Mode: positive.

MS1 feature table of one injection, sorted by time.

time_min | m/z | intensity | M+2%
17.69 | 802.776 | 3.8e1 | -
17.69 | 716.671 | 3.7e1 | -
17.69 | 629.567 | 3.7e1 | -
17.69 | 739.668 | 2.0e1 | -
17.69 | 530.852 | 1.9e1 | -
17.69 | 625.544 | 1.8e1 | -
17.69 | 773.796 | 1.6e1 | -
17.69 | 493.452 | 1.4e1 | -
17.70 | 550.536 | 4.8e1 | -
17.70 | 675.648 | 3.9e1 | -
17.70 | 565.555 | 3.5e1 | -
17.70 | 685.629 | 3.1e1 | -
17.70 | 528.552 | 2.1e1 | -
17.70 | 903.762 | 1.5e1 | -
17.70 | 399.321 | 1.1e1 | -
17.71 | 538.530 | 5.5e1 | -
17.71 | 621.610 | 5.2e1 | -
17.71 | 619.583 | 4.7e1 | -
17.71 | 623.618 | 4.6e1 | -
17.71 | 273.178 | 3.2e1 | -
17.71 | 686.639 | 3.1e1 | -
17.71 | 401.943 | 2.8e1 | -
17.71 | 521.485 | 2.5e1 | -
17.71 | 945.864 | 1.2e1 | -
17.71 | 902.712 | 1.1e1 | -
17.72 | 647.613 | 4.8e1 | -
17.72 | 595.597 | 4.7e1 | -
17.72 | 588.541 | 4.7e1 | -
17.72 | 661.621 | 4.0e1 | -
17.72 | 671.615 | 4.0e1 | -
17.72 | 643.589 | 3.4e1 | -
17.72 | 615.561 | 3.3e1 | -
17.72 | 1110.763 | 1.1e1 | -
17.72 | 676.666 | 5.7e1 | -
17.72 | 609.611 | 4.1e1 | -
17.72 | 522.493 | 3.1e1 | -
17.72 | 273.171 | 3.1e1 | -
17.72 | 772.714 | 1.9e1 | -
17.72 | 527.436 | 1.6e1 | -
17.72 | 623.506 | 1.3e1 | -
17.72 | 250.190 | 1.2e1 | -
17.73 | 596.591 | 5.7e1 | -
17.73 | 538.537 | 4.9e1 | -
17.73 | 586.518 | 3.9e1 | -
17.73 | 129.991 | 2.8e1 | -
17.73 | 543.457 | 2.1e1 | -
17.73 | 480.453 | 1.6e1 | -
17.73 | 242.934 | 1.3e1 | -
17.74 | 552.552 | 5.9e1 | -
17.74 | 582.594 | 5.7e1 | -
17.74 | 554.551 | 5.5e1 | -
17.74 | 680.673 | 5.0e1 | -
17.74 | 633.603 | 4.8e1 | -
17.74 | 672.640 | 4.6e1 | -
17.74 | 577.532 | 3.6e1 | -
17.74 | 700.660 | 3.4e1 | -
17.74 | 496.485 | 2.1e1 | -
17.74 | 462.865 | 1.8e1 | -
17.74 | 492.458 | 1.1e1 | -
17.75 | 660.636 | 6.0e1 | -
17.75 | 631.587 | 5.7e1 | -
17.75 | 623.624 | 4.4e1 | -
17.75 | 548.517 | 4.3e1 | -
17.75 | 574.534 | 3.7e1 | -
17.75 | 657.612 | 3.6e1 | -
17.75 | 673.625 | 3.2e1 | -
17.75 | 527.538 | 1.7e1 | -
17.75 | 470.472 | 9.5e0 | -
17.76 | 652.649 | 6.0e1 | -
17.76 | 605.573 | 5.9e1 | -
17.76 | 602.565 | 4.3e1 | -
17.76 | 587.519 | 4.1e1 | -
17.76 | 684.632 | 3.9e1 | -
17.76 | 589.541 | 3.9e1 | -
17.76 | 642.606 | 3.0e1 | -
17.76 | 339.348 | 1.9e1 | -
17.77 | 581.569 | 5.5e1 | -
17.77 | 591.566 | 4.9e1 | -
17.77 | 692.697 | 3.8e1 | -
17.77 | 601.537 | 3.6e1 | -
17.77 | 557.490 | 3.4e1 | -
17.77 | 970.729 | 1.3e1 | -
17.78 | 580.572 | 5.7e1 | -
17.78 | 581.580 | 4.5e1 | -
17.78 | 549.512 | 3.1e1 | -
17.78 | 505.451 | 1.9e1 | -
17.78 | 588.538 | 4.6e1 | -
17.78 | 537.512 | 3.8e1 | -
17.78 | 129.995 | 2.8e1 | -
17.79 | 670.609 | 3.7e1 | -
17.82 | 375.800 | 5.2e1 | -
17.83 | 422.796 | 5.7e1 | -
17.83 | 139.929 | 3.9e1 | -
17.83 | 126.972 | 3.1e1 | -
17.83 | 224.998 | 2.8e1 | -
17.83 | 373.797 | 2.0e1 | -
17.83 | 183.971 | 4.6e1 | -
17.83 | 124.961 | 3.1e1 | -
17.83 | 147.968 | 2.6e1 | -
17.85 | 140.958 | 6.0e1 | -
17.85 | 130.009 | 1.4e1 | -
17.86 | 239.894 | 6.0e1 | -
17.87 | 341.813 | 4.0e1 | -
17.88 | 354.842 | 2.9e1 | -
17.88 | 111.519 | 2.6e1 | -
17.88 | 211.894 | 1.1e1 | -
17.88 | 494.702 | 9.0e0 | -
17.89 | 174.958 | 6.0e1 | -
17.89 | 313.819 | 4.4e1 | -
17.89 | 133.932 | 4.2e1 | -
17.89 | 425.769 | 3.7e1 | -
17.89 | 102.094 | 1.6e1 | -
17.89 | 463.703 | 1.3e1 | -
17.90 | 283.906 | 1.9e1 | -
17.90 | 377.787 | 1.3e1 | -
17.91 | 271.894 | 3.1e1 | -
17.92 | 217.862 | 1.4e1 | -
17.92 | 296.857 | 1.2e1 | -
17.92 | 131.980 | 1.1e1 | -
17.92 | 112.516 | 1.0e1 | -
17.93 | 114.971 | 4.3e1 | -
17.93 | 299.909 | 3.6e1 | -
17.93 | 570.711 | 8.1e0 | -
17.94 | 144.981 | 2.5e1 | -
17.94 | 230.885 | 1.8e1 | -
17.94 | 149.957 | 5.0e1 | -
17.94 | 165.989 | 2.1e1 | -
17.94 | 176.976 | 1.2e1 | -
17.94 | 302.899 | 1.1e1 | -
17.95 | 144.991 | 2.5e1 | -
17.95 | 111.520 | 1.5e1 | -
17.96 | 185.991 | 4.7e1 | -
17.96 | 110.523 | 3.9e1 | -
17.96 | 597.629 | 1.4e1 | -
17.96 | 122.969 | 1.1e1 | -
17.97 | 263.869 | 3.7e1 | -
17.97 | 143.966 | 3.7e1 | -
17.97 | 295.886 | 2.1e1 | -
17.98 | 256.893 | 3.2e1 | -
17.98 | 276.896 | 2.4e1 | -
17.98 | 108.968 | 1.1e1 | -
17.99 | 156.971 | 2.8e1 | -
17.99 | 291.863 | 1.8e1 | -
17.99 | 361.795 | 1.7e1 | -
17.99 | 238.372 | 1.4e1 | -
18.00 | 183.990 | 3.6e1 | -
18.00 | 509.713 | 2.3e1 | -
18.00 | 181.001 | 1.5e1 | -
18.00 | 153.949 | 1.4e1 | -
18.00 | 420.799 | 1.2e1 | -
18.00 | 103.959 | 9.0e0 | -
18.01 | 259.892 | 5.5e1 | -
18.01 | 494.809 | 2.6e1 | -
18.01 | 288.897 | 2.2e1 | -
18.02 | 145.958 | 2.2e1 | -
18.03 | 318.800 | 3.0e1 | -
18.03 | 172.959 | 9.1e0 | -
18.04 | 109.023 | 1.9e1 | -
18.04 | 136.464 | 1.1e1 | -
18.05 | 140.964 | 3.6e1 | -
18.05 | 295.892 | 2.0e1 | -
18.05 | 124.965 | 1.0e1 | -
18.05 | 112.962 | 4.6e1 | -
18.06 | 218.872 | 1.7e1 | -
18.06 | 238.378 | 1.3e1 | -
18.06 | 125.970 | 1.1e1 | -
18.06 | 375.789 | 9.9e0 | -
18.07 | 100.015 | 8.8e0 | -
18.08 | 241.892 | 3.4e1 | -
18.09 | 263.875 | 3.7e1 | -
18.09 | 275.899 | 3.4e1 | -
18.09 | 158.005 | 1.0e1 | -
18.10 | 256.894 | 2.7e1 | -
18.10 | 217.866 | 1.3e1 | -
18.10 | 136.467 | 1.2e1 | -
18.10 | 598.631 | 9.1e0 | -
18.11 | 117.934 | 1.8e1 | -
18.11 | 596.669 | 1.2e1 | -
18.11 | 338.847 | 9.1e0 | -
18.11 | 304.895 | 2.8e1 | -
18.11 | 406.791 | 1.3e1 | -
18.12 | 115.972 | 4.0e1 | -
18.12 | 171.995 | 2.9e1 | -
18.13 | 481.728 | 1.2e1 | -
18.14 | 126.968 | 1.7e1 | -
18.14 | 270.889 | 1.2e1 | -
18.14 | 288.895 | 1.1e1 | -
18.14 | 235.878 | 9.1e0 | -
18.15 | 289.889 | 8.8e0 | -
18.16 | 247.867 | 2.1e1 | -
18.16 | 262.857 | 1.7e1 | -
18.17 | 276.899 | 2.8e1 | -
18.17 | 241.890 | 1.9e1 | -
18.17 | 156.971 | 1.3e1 | -
18.18 | 263.873 | 3.8e1 | -
18.18 | 318.792 | 3.2e1 | -
18.18 | 244.876 | 2.8e1 | -
18.18 | 169.981 | 1.6e1 | -
18.18 | 180.990 | 1.1e1 | -
18.19 | 100.512 | 1.9e1 | -
